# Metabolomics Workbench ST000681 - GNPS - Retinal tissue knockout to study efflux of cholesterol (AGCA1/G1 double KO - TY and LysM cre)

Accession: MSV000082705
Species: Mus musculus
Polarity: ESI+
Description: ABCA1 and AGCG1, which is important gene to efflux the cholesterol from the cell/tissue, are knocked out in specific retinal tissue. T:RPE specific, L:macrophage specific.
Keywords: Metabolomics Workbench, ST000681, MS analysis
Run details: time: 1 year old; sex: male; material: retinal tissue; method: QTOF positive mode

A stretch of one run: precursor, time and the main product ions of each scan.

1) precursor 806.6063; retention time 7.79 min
#;m/z;Rel. Int.
1;806.613;100.0
2;748.596;27.5
3;691.524;2.0
4;691.428;1.1
5;665.583;8.8
6;607.567;33.5
7;552.521;3.4
8;534.522;1.6
9;420.328;1.7
10;415.320;13.2
11;413.267;5.4
12;392.292;6.8
13;391.287;1.3
14;387.291;2.8
15;385.270;1.0
16;301.141;1.6
17;264.269;1.0
18;184.073;5.9

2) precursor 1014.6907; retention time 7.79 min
#;m/z;Rel. Int.
1;1014.696;35.2
2;955.644;1.6
3;831.639;1.7
4;806.620;100.0
5;806.538;3.0
6;788.602;1.3
7;748.677;1.4
8;748.601;13.8
9;748.508;1.7
10;691.422;1.3
11;665.585;7.3
12;607.569;15.4
13;420.329;1.8
14;415.319;17.8
15;413.268;1.6
16;392.293;7.1
17;387.292;3.3
18;184.073;4.3

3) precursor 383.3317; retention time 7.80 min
#;m/z;Rel. Int.
1;383.334;30.4
2;337.219;4.9
3;301.138;15.1
4;279.169;1.1
5;219.064;3.0
6;205.083;1.2
7;191.066;1.3
8;181.051;1.5
9;149.023;100.0
10;135.117;1.6
11;81.071;1.9
12;59.049;1.2

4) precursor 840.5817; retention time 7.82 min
#;m/z;Rel. Int.
1;840.583;17.6
2;836.739;5.0
3;836.663;35.0
4;836.577;89.3
5;796.583;31.0
6;777.588;6.5
7;774.602;61.2
8;756.573;11.9
9;695.499;3.6
10;655.567;22.6
11;653.598;4.1
12;651.527;77.1
13;633.577;100.0
14;551.521;4.0
15;551.493;8.6
16;313.272;2.3
17;185.074;2.8
18;184.073;10.7

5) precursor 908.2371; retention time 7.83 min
#;m/z;Rel. Int.
1;908.234;19.7
2;840.607;60.5
3;836.721;11.2
4;836.635;85.6
5;836.557;72.9
6;796.591;37.0
7;777.588;16.1
8;774.603;88.2
9;756.588;15.9
10;723.538;7.0
11;655.572;65.6
12;651.535;94.8
13;648.508;5.5
14;633.583;100.0
15;551.500;13.9
16;371.101;7.6
17;185.076;4.5
18;184.072;11.1

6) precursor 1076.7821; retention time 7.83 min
#;m/z;Rel. Int.
1;1076.780;37.7
2;1040.712;12.6
3;1018.726;100.0
4;1015.471;1.2
5;981.639;5.2
6;857.645;4.6
7;184.072;5.3

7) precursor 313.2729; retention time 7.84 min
#;m/z;Rel. Int.
1;313.277;100.0
2;257.242;3.7
3;239.231;5.7
4;205.087;10.3
5;200.976;2.0
6;155.148;2.3
7;149.023;54.8
8;123.121;5.2
9;121.028;2.6
10;95.087;4.3
11;91.055;28.3
12;85.101;2.5
13;81.068;2.1
14;71.088;3.4
15;67.058;2.9
16;57.072;11.3
17;57.035;2.1
18;55.059;2.1

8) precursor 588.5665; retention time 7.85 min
#;m/z;Rel. Int.
1;571.526;5.2
2;569.357;1.2
3;553.509;49.6
4;551.634;5.9
5;551.504;100.0
6;315.279;20.7
7;314.277;32.0
8;313.274;35.4
9;283.264;1.1
10;240.241;1.0
11;239.233;2.1

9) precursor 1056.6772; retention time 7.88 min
#;m/z;Rel. Int.
1;1056.688;100.0
2;997.607;12.7
3;873.618;1.5
4;833.714;90.7
5;833.613;2.6
6;801.687;3.0
7;184.074;12.6

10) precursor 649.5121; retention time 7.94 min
#;m/z;Rel. Int.
1;649.512;45.5
2;627.614;2.3
3;627.536;15.7
4;617.512;100.0
5;609.526;1.1
6;311.237;1.6
7;293.227;1.0

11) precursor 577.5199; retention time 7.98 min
#;m/z;Rel. Int.
1;577.522;100.0
2;559.575;1.4
3;558.561;4.9
4;546.568;2.1
5;391.284;31.9
6;390.076;1.4
7;383.337;5.5
8;292.298;5.9
9;282.281;4.9
10;279.159;8.7
11;265.272;6.2
12;264.270;35.5
13;252.269;2.7
14;167.033;6.4
15;149.023;49.2
16;135.116;1.3
17;121.100;1.4
18;59.067;1.4

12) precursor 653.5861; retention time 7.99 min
#;m/z;Rel. Int.
1;653.595;4.5
2;616.561;90.3
3;616.457;2.6
4;614.640;1.6
5;612.558;20.3
6;595.555;2.1
7;595.526;2.5
8;594.597;2.1
9;577.580;3.9
10;577.521;100.0
11;576.592;2.3
12;576.570;5.4
13;341.311;2.4
14;339.289;19.8
15;313.273;20.9
16;311.257;1.8
17;264.269;2.0
18;59.062;7.2

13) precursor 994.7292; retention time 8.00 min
#;m/z;Rel. Int.
1;994.727;100.0
2;776.652;45.6
3;776.574;1.2
4;776.543;5.0
5;727.655;0.6
6;727.621;0.5
7;727.578;0.9
8;727.510;0.6
9;720.554;3.0
10;667.528;51.3
11;635.538;1.0
12;579.534;7.3
13;392.295;1.3
14;385.275;3.5
15;184.072;17.9

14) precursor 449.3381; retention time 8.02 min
#;m/z;Rel. Int.
1;449.338;24.5
2;413.266;100.0
3;396.269;1.4
4;337.216;5.0
5;301.138;5.7
6;59.063;84.9

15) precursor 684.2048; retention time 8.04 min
#;m/z;Rel. Int.
1;684.203;100.0
2;645.546;24.1
3;643.582;1.4
4;627.534;1.9
5;489.054;1.0
6;429.090;25.3
7;418.994;1.1
8;359.029;13.3
9;355.070;10.6
10;341.305;5.9
11;341.017;2.8
12;299.062;2.5
13;287.238;3.1
14;285.009;1.6
15;269.226;1.4
16;239.094;3.4
17;225.043;1.8
18;221.085;1.3

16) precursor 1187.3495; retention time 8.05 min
#;m/z;Rel. Int.
1;1187.359;11.5
2;703.597;100.0
3;684.506;8.2
4;684.203;34.4
5;602.582;1.6
6;429.088;5.4
7;359.030;3.5
8;355.070;1.7
9;184.071;1.1

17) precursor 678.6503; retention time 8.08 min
#;m/z;Rel. Int.
1;678.649;54.9
2;646.605;31.4
3;642.580;29.4
4;628.603;100.0
5;610.591;10.2
6;602.590;1.4
7;598.589;2.7
8;580.541;1.3
9;540.535;2.5
10;342.311;1.2
11;282.276;1.2
12;280.263;7.3
13;264.269;6.9
14;262.252;43.7
15;250.252;4.1
16;59.062;11.8

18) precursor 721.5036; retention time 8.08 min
#;m/z;Rel. Int.
1;721.506;100.0
2;683.639;2.7
3;683.502;99.7
4;678.647;75.4
5;678.547;2.5
6;678.469;3.4
7;646.613;10.7
8;646.560;5.6
9;642.575;17.0
10;628.601;77.3
11;610.599;6.9
12;606.574;2.0
13;580.536;8.6
14;579.533;2.1
15;280.266;2.1
16;264.273;2.6
17;262.253;11.1
18;59.062;11.1

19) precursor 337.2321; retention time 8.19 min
#;m/z;Rel. Int.
1;149.023;100.0
2;121.028;10.9
3;59.063;30.1

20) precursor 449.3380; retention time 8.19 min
#;m/z;Rel. Int.
1;449.338;24.4
2;380.279;6.0
3;337.215;5.2
4;279.152;1.3
5;279.094;1.1
6;205.093;1.1
7;149.023;21.1
8;59.063;100.0

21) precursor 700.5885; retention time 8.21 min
#;m/z;Rel. Int.
1;700.582;16.9
2;640.626;100.0
3;640.553;8.6
4;640.355;8.1
5;626.573;12.7
6;622.624;27.5
7;608.609;14.1
8;593.597;16.7
9;593.495;8.6
10;591.544;8.9
11;591.520;8.8
12;590.588;46.8
13;449.343;49.6
14;385.276;7.3
15;355.324;15.7
16;310.313;9.9
17;264.267;16.8
18;250.263;7.2

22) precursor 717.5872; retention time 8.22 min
#;m/z;Rel. Int.
1;717.580;100.0
2;184.075;18.0
3;184.068;4.9

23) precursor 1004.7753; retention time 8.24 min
#;m/z;Rel. Int.
1;1004.779;11.7
2;968.712;100.0
3;946.729;39.5
4;909.640;9.9
5;806.572;18.8
6;785.647;7.1
7;184.072;4.7

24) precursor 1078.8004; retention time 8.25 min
#;m/z;Rel. Int.
1;1078.796;9.1
2;1069.752;4.1
3;1068.746;100.0
4;1020.745;26.1
5;1010.675;1.0
6;1009.673;35.1
7;885.677;29.9
8;863.693;1.9
9;184.073;1.5

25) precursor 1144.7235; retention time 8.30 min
#;m/z;Rel. Int.
1;1144.732;100.0
2;1084.721;95.7
3;1046.758;1.9
4;1043.735;4.0
5;1025.638;16.2
6;972.746;2.3
7;901.650;1.5

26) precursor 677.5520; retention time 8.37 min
#;m/z;Rel. Int.
1;677.550;95.8
2;614.574;11.9
3;597.549;1.9
4;579.536;100.0
5;341.305;16.7
6;327.292;2.5
7;313.274;16.3

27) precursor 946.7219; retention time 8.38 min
#;m/z;Rel. Int.
1;946.727;100.0
2;690.602;19.0
3;690.511;0.7
4;677.638;2.3
5;677.548;38.7
6;673.576;10.2
7;655.562;5.6
8;614.569;1.7
9;579.537;10.2
10;413.259;0.8
11;389.306;5.4
12;341.304;7.5
13;315.270;2.1
14;313.275;0.5
15;297.257;0.9
16;184.072;13.6

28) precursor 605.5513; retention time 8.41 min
#;m/z;Rel. Int.
1;603.620;2.4
2;587.596;32.8
3;575.596;4.3
4;341.363;3.3
5;335.178;9.0
6;293.302;4.7
7;292.298;4.9
8;283.282;12.6
9;282.279;14.6
10;279.113;11.5
11;271.205;3.5
12;267.265;3.3
13;265.272;84.5
14;264.268;100.0
15;253.273;6.6
16;252.268;9.6
17;223.052;4.5
18;135.115;2.6

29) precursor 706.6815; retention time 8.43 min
#;m/z;Rel. Int.
1;706.686;100.0
2;648.632;7.9
3;630.622;36.6
4;612.609;4.7
5;600.612;1.1
6;282.281;2.7
7;264.269;15.8
8;252.268;1.6
9;59.063;11.1

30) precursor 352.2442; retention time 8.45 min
#;m/z;Rel. Int.
1;289.201;2.0
2;269.156;1.9
3;198.135;2.2
4;115.075;9.5
5;101.063;2.4
6;88.112;2.9
7;87.042;1.5
8;84.080;1.1
9;74.097;100.0
10;59.061;1.8
11;59.049;4.6

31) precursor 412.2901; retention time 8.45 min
#;m/z;Rel. Int.
1;395.257;6.6
2;380.344;7.6
3;380.281;52.7
4;367.276;8.0
5;366.264;100.0
6;352.364;27.1
7;352.216;6.3
8;279.158;8.8
9;279.090;15.0
10;233.173;7.2
11;205.079;4.8
12;203.125;6.4
13;175.131;12.3
14;149.025;24.9
15;117.093;6.6
16;88.114;5.0
17;87.044;17.3
18;59.051;18.2

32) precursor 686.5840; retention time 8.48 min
#;m/z;Rel. Int.
1;686.589;13.4
2;644.596;100.0
3;644.460;2.9
4;642.537;1.5
5;630.616;27.4
6;622.613;5.0
7;612.611;2.3
8;604.605;25.9
9;586.587;4.0
10;579.529;4.0
11;534.522;6.1
12;516.520;2.0
13;391.285;10.4
14;301.140;5.0
15;282.279;2.3
16;279.159;4.2
17;264.268;12.7
18;149.023;5.1

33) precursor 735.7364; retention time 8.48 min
#;m/z;Rel. Int.
1;735.732;15.9
2;686.587;26.5
3;686.464;5.4
4;644.595;100.0
5;644.489;3.0
6;630.617;27.3
7;622.613;4.0
8;604.603;22.7
9;579.538;3.8
10;534.533;6.2
11;391.282;18.3
12;301.143;3.5
13;279.160;6.8
14;264.270;8.4
15;184.071;24.3
16;167.033;3.1
17;149.022;9.6
18;88.112;5.1

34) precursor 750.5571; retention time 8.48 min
#;m/z;Rel. Int.
1;750.560;100.0
2;735.728;14.3
3;735.687;3.1
4;735.578;53.1
5;733.677;2.6
6;686.588;22.2
7;686.435;5.2
8;651.587;4.1
9;644.596;73.3
10;630.622;21.3
11;604.600;17.5
12;534.529;4.7
13;391.288;9.8
14;279.157;4.4
15;264.268;3.7
16;185.079;3.8
17;184.073;22.1
18;88.112;11.4

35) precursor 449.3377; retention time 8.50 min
#;m/z;Rel. Int.
1;449.336;25.9
2;317.119;2.6
3;301.141;100.0
4;292.985;1.6
5;59.063;82.5

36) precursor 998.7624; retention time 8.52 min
#;m/z;Rel. Int.
1;998.758;100.0
2;803.260;0.7
3;802.745;0.6
4;802.698;1.9
5;802.648;2.1
6;802.565;9.8
7;802.457;0.8
8;802.252;4.2
9;694.657;0.7
10;694.537;9.3
11;691.441;1.0
12;666.598;0.6
13;663.445;0.8
14;579.535;45.7
15;413.265;2.2
16;220.179;1.2
17;219.174;2.5
18;184.072;13.1

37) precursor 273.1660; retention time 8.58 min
#;m/z;Rel. Int.
1;273.166;21.3
2;256.260;4.2
3;235.170;29.3
4;218.113;2.2
5;183.077;1.1
6;179.105;4.7
7;167.037;1.2
8;149.022;100.0

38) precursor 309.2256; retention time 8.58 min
#;m/z;Rel. Int.
1;309.224;4.2
2;273.233;2.4
3;273.168;61.7
4;256.259;4.6
5;255.131;2.3
6;238.153;2.9
7;235.171;38.7
8;209.077;4.8
9;197.128;2.0
10;193.149;2.0
11;179.107;4.1
12;167.033;1.2
13;149.023;100.0
14;141.066;1.1
15;127.086;1.1
16;117.089;1.5
17;59.060;3.1
18;59.051;4.0

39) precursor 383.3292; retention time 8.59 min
#;m/z;Rel. Int.
1;383.330;100.0
2;347.242;2.3
3;341.180;1.9
4;309.224;7.3
5;309.201;2.9
6;301.141;45.5
7;273.167;28.9
8;273.139;3.4
9;247.233;2.4
10;241.109;2.8
11;235.170;9.4
12;231.158;9.7
13;173.109;1.4
14;157.101;3.7
15;149.024;13.3
16;145.113;4.6
17;135.116;1.2
18;59.055;2.0

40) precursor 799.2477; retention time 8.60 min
#;m/z;Rel. Int.
1;762.599;100.0
2;760.186;1.5
3;621.610;1.3
4;568.572;16.2
5;442.336;3.4
6;425.312;2.9
7;392.282;2.1
8;391.289;1.2
9;383.330;16.0
10;382.271;1.9
11;311.293;1.0
12;301.144;3.9
13;284.291;1.2
14;273.165;1.1
15;184.072;37.3

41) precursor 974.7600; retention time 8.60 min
#;m/z;Rel. Int.
1;974.761;100.0
2;971.648;1.6
3;948.748;11.0
4;762.600;2.6
5;184.073;11.4

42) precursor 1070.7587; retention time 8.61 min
#;m/z;Rel. Int.
1;1070.761;100.0
2;1067.341;2.4
3;1048.780;40.4
4;1012.689;0.7
5;1011.687;21.0
6;887.694;11.7
7;865.713;1.0
8;184.072;2.5

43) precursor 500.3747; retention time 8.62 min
#;m/z;Rel. Int.
1;500.371;20.2
2;483.350;12.3
3;384.374;1.6
4;384.333;97.3
5;384.292;17.3
6;384.241;9.5
7;384.131;4.8
8;367.270;100.0
9;324.066;2.9
10;302.144;22.5
11;301.145;4.2
12;251.180;7.7
13;233.179;3.7
14;233.169;6.2
15;193.144;2.2
16;175.131;37.2
17;59.057;3.4
18;59.050;11.7

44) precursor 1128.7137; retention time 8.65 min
#;m/z;Rel. Int.
1;1128.719;42.0
2;1098.789;2.7
3;1097.781;4.3
4;1096.788;1.8
5;1086.735;100.0
6;1076.805;2.2
7;1075.803;4.4
8;1074.795;59.5
9;1070.760;8.0
10;1027.662;13.6
11;903.667;1.2

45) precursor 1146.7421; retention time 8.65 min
#;m/z;Rel. Int.
1;1146.751;100.0
2;1128.886;1.6
3;1128.725;82.9
4;1098.777;1.5
5;1097.815;1.3
6;1097.772;3.2
7;1096.813;1.0
8;1096.770;2.0
9;1086.734;78.4
10;1076.798;1.8
11;1075.803;2.6
12;1074.789;53.3
13;1071.773;1.8
14;1070.767;24.5
15;1048.812;1.1
16;1027.660;8.5
17;1011.689;2.5
18;887.692;1.9

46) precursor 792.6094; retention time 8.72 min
#;m/z;Rel. Int.
1;734.574;13.2
2;651.535;82.0
3;645.588;6.0
4;645.445;100.0
5;607.562;2.3
6;589.382;1.0
7;184.072;2.7
8;88.112;1.5

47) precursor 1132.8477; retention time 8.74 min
#;m/z;Rel. Int.
1;1132.850;38.2
2;1075.798;2.3
3;1074.793;100.0
4;792.560;11.2
5;734.573;1.2
6;651.534;7.6
7;645.445;1.4
8;184.072;3.4

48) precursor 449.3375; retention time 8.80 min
#;m/z;Rel. Int.
1;449.340;31.9
2;384.330;11.8
3;384.287;1.7
4;384.236;1.4
5;380.278;7.4
6;380.222;1.0
7;367.266;10.4
8;363.322;1.1
9;352.358;7.6
10;352.247;1.5
11;302.144;5.0
12;301.140;31.4
13;149.022;2.0
14;59.063;100.0

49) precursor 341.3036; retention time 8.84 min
#;m/z;Rel. Int.
1;324.212;1.2
2;309.247;6.1
3;309.209;1.9
4;309.171;1.5
5;309.066;1.1
6;292.191;2.2
7;257.021;1.0
8;256.997;1.7
9;254.173;1.0
10;209.078;2.0
11;152.055;1.1
12;151.039;1.1
13;149.022;100.0
14;59.061;1.2

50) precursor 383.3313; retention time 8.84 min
#;m/z;Rel. Int.
1;383.330;100.0
2;366.229;2.5
3;341.355;2.5
4;341.304;16.8
5;341.233;3.7
6;341.164;5.9
7;341.093;14.9
8;309.260;5.9
9;309.210;2.3
10;309.151;2.3
11;309.127;2.3
12;301.180;2.7
13;301.141;53.0
14;211.140;2.9
15;209.078;5.3
16;157.107;3.8
17;149.022;60.0
18;133.098;3.3

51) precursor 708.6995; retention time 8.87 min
#;m/z;Rel. Int.
1;708.695;92.5
2;691.635;2.7
3;691.587;1.4
4;691.524;3.3
5;691.414;15.1
6;683.647;2.8
7;683.619;1.3
8;683.523;1.7
9;672.626;100.0
10;665.677;1.0
11;663.542;1.1
12;650.643;1.8
13;647.550;1.7
14;632.631;7.5
15;607.578;1.6
16;413.265;64.1
17;301.138;26.6
18;59.062;19.9

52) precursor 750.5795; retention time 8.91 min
#;m/z;Rel. Int.
1;737.747;32.7
2;737.672;4.4
3;737.599;24.3
4;720.582;4.8
5;720.554;2.7
6;709.379;100.0
7;702.581;5.7
8;693.345;2.6
9;676.680;2.5
10;676.640;4.6
11;676.605;2.6
12;676.559;2.5
13;658.650;8.1
14;632.632;30.5
15;579.539;5.2
16;413.267;23.7
17;264.268;5.9
18;88.112;13.5

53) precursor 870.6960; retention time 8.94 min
#;m/z;Rel. Int.
1;870.695;100.0
2;853.669;14.3
3;835.666;5.9
4;812.611;3.1
5;525.430;30.2
6;451.393;1.6
7;385.272;8.0
8;366.264;45.4
9;366.200;1.7
10;311.237;3.3
11;293.223;1.7
12;279.094;4.6
13;215.183;1.1
14;201.162;1.0
15;175.149;0.9
16;173.131;0.9
17;161.132;0.9
18;131.086;0.9

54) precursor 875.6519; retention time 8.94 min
#;m/z;Rel. Int.
1;875.658;100.0
2;870.694;55.4
3;870.599;1.3
4;870.570;1.1
5;870.538;0.8
6;870.469;1.0
7;870.427;2.4
8;853.679;9.7
9;835.660;3.9
10;788.617;7.8
11;788.456;0.9
12;525.432;14.2
13;451.394;1.2
14;385.274;2.8
15;366.265;6.9
16;293.230;0.9
17;184.073;2.5
18;59.062;2.8

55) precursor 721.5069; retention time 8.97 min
#;m/z;Rel. Int.
1;721.497;54.4
2;704.707;2.4
3;599.614;1.7
4;599.591;1.2
5;599.565;1.5
6;599.534;4.4
7;599.505;12.2
8;599.441;1.7
9;599.342;1.1
10;580.549;1.8
11;580.533;2.1
12;397.274;7.0
13;279.159;1.3
14;209.081;1.7
15;184.070;1.0
16;167.034;1.6
17;149.023;100.0
18;59.062;7.9

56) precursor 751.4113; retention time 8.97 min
#;m/z;Rel. Int.
1;734.737;1.6
2;734.682;1.3
3;734.570;100.0
4;721.578;20.5
5;721.499;15.8
6;710.387;7.4
7;599.588;1.0
8;599.525;1.2
9;580.531;1.5
10;397.277;2.9
11;184.073;29.5
12;88.112;1.6

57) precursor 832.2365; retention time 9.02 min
#;m/z;Rel. Int.
1;832.244;83.2
2;647.461;100.0
3;591.396;1.8
4;577.131;1.5
5;503.107;3.0
6;441.294;4.6
7;429.090;3.0
8;415.040;1.8
9;373.081;1.1
10;359.028;1.8
11;355.071;17.7
12;347.177;2.3
13;299.061;5.4
14;291.116;1.0
15;239.094;2.9
16;184.072;1.7

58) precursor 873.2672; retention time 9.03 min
#;m/z;Rel. Int.
1;873.271;39.9
2;832.721;5.4
3;832.585;20.7
4;832.491;2.5
5;832.240;100.0
6;773.512;1.4
7;647.462;12.8
8;503.111;3.1
9;429.089;2.9
10;415.036;1.5
11;373.078;1.7
12;359.033;1.5
13;355.071;12.9
14;299.064;4.5
15;239.094;2.4
16;184.073;1.6
17;59.062;3.2

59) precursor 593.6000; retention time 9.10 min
#;m/z;Rel. Int.
1;382.320;38.6
2;382.304;29.2
3;382.283;100.0
4;382.245;62.5
5;382.226;31.8
6;382.209;10.6
7;365.220;20.7
8;337.228;14.9
9;233.174;20.7
10;231.177;20.6
11;231.159;43.3
12;173.129;7.1
13;173.116;14.3
14;173.088;14.3
15;91.914;5.2
16;59.061;29.2

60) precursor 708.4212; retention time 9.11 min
#;m/z;Rel. Int.
1;708.422;9.3
2;696.648;100.0
3;696.533;12.9
4;684.615;15.2
5;667.232;1.5
6;581.539;18.5
7;579.547;1.3
8;551.499;1.9
9;523.477;2.1
10;467.406;5.4
11;440.413;3.0
12;439.384;2.3
13;412.383;2.7
14;411.342;3.4
15;383.322;2.3
16;325.310;4.6
17;297.280;4.0
18;88.112;1.7

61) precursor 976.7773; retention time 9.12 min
#;m/z;Rel. Int.
1;976.775;100.0
2;756.691;2.2
3;756.552;16.2
4;708.680;0.6
5;708.415;2.0
6;697.475;1.5
7;696.648;9.9
8;684.616;1.3
9;581.543;1.2
10;573.487;0.9
11;551.505;0.6
12;184.073;10.6

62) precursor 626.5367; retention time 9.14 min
#;m/z;Rel. Int.
1;609.606;32.2
2;609.570;27.1
3;609.523;61.4
4;609.492;31.5
5;608.618;23.4
6;577.563;24.9
7;341.300;19.7
8;340.295;31.2
9;339.295;28.4
10;327.253;84.7
11;309.244;100.0
12;295.235;29.0
13;295.218;17.8
14;283.263;20.4
15;277.217;73.5
16;219.172;22.4
17;197.153;17.5
18;133.099;17.8

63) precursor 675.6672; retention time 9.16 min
#;m/z;Rel. Int.
1;675.667;7.8
2;658.640;6.2
3;643.060;1.2
4;642.883;18.4
5;642.670;16.7
6;642.476;29.0
7;642.302;19.1
8;642.124;2.9
9;642.088;22.4
10;641.926;5.2
11;641.694;20.0
12;640.629;100.0
13;638.593;6.7
14;360.351;47.5
15;359.347;1.5
16;300.301;1.3
17;281.284;4.2
18;123.117;1.0

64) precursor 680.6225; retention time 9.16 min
#;m/z;Rel. Int.
1;680.622;100.0
2;678.457;4.6
3;663.456;2.1
4;645.644;1.2
5;640.629;1.8
6;607.391;0.6
7;360.352;0.9

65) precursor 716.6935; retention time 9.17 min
#;m/z;Rel. Int.
1;716.693;91.9
2;680.624;100.0
3;59.063;28.1

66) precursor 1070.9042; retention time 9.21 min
#;m/z;Rel. Int.
1;1070.901;99.7
2;1011.683;1.2
3;680.622;99.6
4;679.622;1.4
5;640.630;80.7
6;414.273;1.4
7;413.266;100.0
8;360.351;15.3

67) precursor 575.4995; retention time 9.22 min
#;m/z;Rel. Int.
1;280.161;100.0
2;279.160;97.4
3;237.229;5.6
4;219.212;7.1
5;206.088;38.2
6;205.085;59.1
7;150.024;38.9
8;149.132;2.9
9;149.023;76.4
10;123.117;4.0
11;121.100;4.0
12;95.085;2.4
13;59.064;4.6
14;57.072;3.6
15;55.058;1.8

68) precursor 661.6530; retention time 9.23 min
#;m/z;Rel. Int.
1;661.658;5.7
2;643.640;50.5
3;640.627;2.8
4;638.619;100.0
5;638.498;2.8
6;621.313;22.8
7;603.602;4.1
8;589.582;4.0
9;575.508;65.3
10;565.265;4.6
11;509.192;5.3
12;362.365;5.4
13;280.167;19.2
14;279.159;18.7
15;206.086;3.3
16;205.087;7.4
17;150.026;3.2
18;149.023;9.7

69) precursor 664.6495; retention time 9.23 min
#;m/z;Rel. Int.
1;664.648;100.0
2;661.659;2.9
3;661.534;0.7
4;647.648;0.7
5;643.636;11.8
6;638.615;14.0
7;621.628;0.7
8;621.315;3.6
9;608.406;0.7
10;608.384;1.1
11;575.508;7.1
12;552.333;1.1
13;509.188;0.9
14;496.273;1.1
15;361.351;0.7
16;280.164;1.7
17;279.158;1.8
18;205.087;0.7

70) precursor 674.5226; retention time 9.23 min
#;m/z;Rel. Int.
1;664.650;8.9
2;657.630;2.5
3;639.622;100.0
4;638.620;3.2
5;637.590;1.1
6;359.346;20.0

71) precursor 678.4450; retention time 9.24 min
#;m/z;Rel. Int.
1;674.662;3.0
2;661.650;1.9
3;660.665;1.7
4;643.638;100.0
5;642.634;5.8
6;641.629;6.2
7;639.624;68.9
8;363.361;2.9
9;362.358;6.3
10;361.354;5.3
11;360.352;2.0
12;359.346;11.8

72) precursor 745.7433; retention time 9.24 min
#;m/z;Rel. Int.
1;745.739;5.2
2;683.633;100.0
3;679.619;70.0
4;644.644;10.5
5;643.639;9.8
6;639.626;2.4
7;88.112;7.2

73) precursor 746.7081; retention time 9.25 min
#;m/z;Rel. Int.
1;746.709;10.8
2;686.645;2.1
3;686.617;1.8
4;683.634;100.0
5;683.425;1.0
6;682.618;1.0
7;680.619;3.9
8;679.702;1.1
9;679.618;68.8
10;678.702;1.2
11;678.674;1.4
12;644.643;10.4
13;643.645;11.3
14;642.639;1.7
15;361.351;1.1
16;184.072;1.1
17;89.071;2.8
18;88.113;4.8

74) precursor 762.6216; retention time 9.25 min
#;m/z;Rel. Int.
1;762.612;100.0
2;746.718;10.0
3;746.592;6.8
4;745.739;4.3
5;745.693;2.3
6;745.572;1.1
7;702.605;6.2
8;686.631;2.3
9;683.630;48.4
10;680.622;85.8
11;679.618;32.0
12;644.640;5.1
13;643.636;4.4
14;642.643;1.3
15;640.619;1.0
16;605.541;0.9
17;343.256;2.1
18;184.072;13.9
